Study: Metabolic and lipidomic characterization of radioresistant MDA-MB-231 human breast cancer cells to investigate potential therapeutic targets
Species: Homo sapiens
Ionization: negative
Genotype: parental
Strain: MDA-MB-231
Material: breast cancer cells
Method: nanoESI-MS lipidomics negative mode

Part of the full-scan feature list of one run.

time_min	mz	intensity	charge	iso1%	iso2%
0.84	759.2	3.7e3	-	-	-
0.84	606.6	3.4e3	-	-	-
0.84	551.1	3.3e3	-	-	-
0.84	807.1	3.1e3	-	-	-
0.84	580.0	3.1e3	-	-	-
0.84	809.2	3.0e3	-	-	-
0.84	1038.3	2.2e3	-	-	-
0.84	600.7	2.1e3	-	-	-
0.84	611.1	4.1e3	-	-	-
0.84	818.3	3.6e3	-	-	-
0.84	613.9	3.3e3	-	-	-
0.84	615.5	3.3e3	-	-	-
0.84	718.5	3.2e3	-	-	-
0.84	556.9	3.2e3	-	-	-
0.84	591.8	3.2e3	-	-	-
0.84	588.3	3.0e3	-	-	-
0.84	784.5	2.8e3	-	-	-
0.84	719.5	2.7e3	-	-	-
0.84	606.4	2.7e3	-	-	-
0.84	610.2	5.6e3	-	-	-
0.84	609.1	5.4e3	-	-	-
0.84	509.0	5.2e3	-	-	-
0.84	789.5	4.2e3	-	-	-
0.84	538.5	4.1e3	-	-	-
0.84	612.8	4.0e3	-	-	-
0.84	834.4	2.9e3	-	-	-
0.84	883.4	2.8e3	-	-	-
0.84	806.0	2.7e3	-	-	-
0.84	776.5	2.7e3	-	-	-
0.84	809.5	2.5e3	-	-	-
0.84	888.4	2.4e3	1	76	-
0.84	749.6	2.4e3	-	-	-
0.84	605.9	2.3e3	-	-	-
0.84	596.8	2.3e3	-	-	-
0.84	863.5	4.1e3	-	-	-
0.84	538.3	3.8e3	-	-	-
0.84	757.9	3.7e3	1	76	-
0.84	581.8	2.9e3	-	-	-
0.84	539.6	2.9e3	-	-	-
0.84	831.3	2.5e3	-	-	-
0.84	656.1	2.1e3	-	-	-
0.85	789.0	5.4e3	-	-	-
0.85	558.7	5.2e3	-	-	-
0.85	578.0	4.8e3	-	-	-
0.85	510.4	3.6e3	-	-	-
0.85	888.6	3.2e3	-	-	-
0.85	784.1	3.1e3	-	-	-
0.85	615.0	2.9e3	-	-	-
0.85	1040.2	2.4e3	-	-	-
0.85	1065.6	2.3e3	-	-	-
0.85	592.8	2.3e3	-	-	-
0.85	576.8	2.3e3	-	-	-
0.85	837.4	2.1e3	1	79	-
0.85	539.0	5.3e3	-	-	-
0.85	785.2	4.6e3	-	-	-
0.85	582.7	4.4e3	-	-	-
0.85	761.0	4.1e3	1	54	-
0.85	611.8	4.0e3	-	-	-
0.85	587.6	3.8e3	1	60	-
0.85	600.1	3.4e3	1	53	-
0.85	587.8	3.1e3	-	-	-
0.85	783.6	2.6e3	-	-	-
0.85	831.5	2.5e3	-	-	-
0.85	507.1	2.4e3	-	-	-
0.85	639.7	2.4e3	-	-	-
0.85	624.2	2.3e3	-	-	-
0.85	626.1	2.3e3	-	-	-
0.85	775.5	2.3e3	-	-	-
0.85	508.1	2.3e3	-	-	-
0.85	812.1	2.1e3	-	-	-
0.85	534.3	3.2e3	-	-	-
0.85	1066.9	2.9e3	-	-	-
0.85	1066.6	2.6e3	-	-	-
0.85	864.5	2.5e3	1	55	-
0.85	581.3	2.2e3	-	-	-
0.85	747.5	5.5e3	-	-	-
0.85	818.4	3.4e3	-	-	-
0.85	784.9	3.1e3	-	-	-
0.85	790.1	3.1e3	1	73	-
0.85	600.0	2.8e3	-	-	-
0.85	776.5	2.3e3	-	-	-
0.85	639.1	2.2e3	-	-	-
0.85	625.9	2.1e3	-	-	-
0.85	535.8	5.0e3	-	-	-
0.85	550.1	3.9e3	-	-	-
0.85	593.2	3.0e3	-	-	-
0.85	540.1	3.0e3	-	-	-
0.85	1067.5	2.9e3	-	-	-
0.85	591.0	2.6e3	-	-	-
0.85	837.7	2.6e3	1	80	-
0.85	597.0	2.5e3	-	-	-
0.85	1039.1	2.2e3	-	-	-
0.86	608.2	5.5e3	-	-	-
0.86	595.0	4.6e3	-	-	-
0.86	592.0	4.1e3	-	-	-
0.86	566.8	4.1e3	-	-	-
0.86	836.5	3.1e3	-	-	-
0.86	598.0	2.5e3	-	-	-
0.86	549.0	2.4e3	-	-	-
0.86	634.1	2.3e3	-	-	-
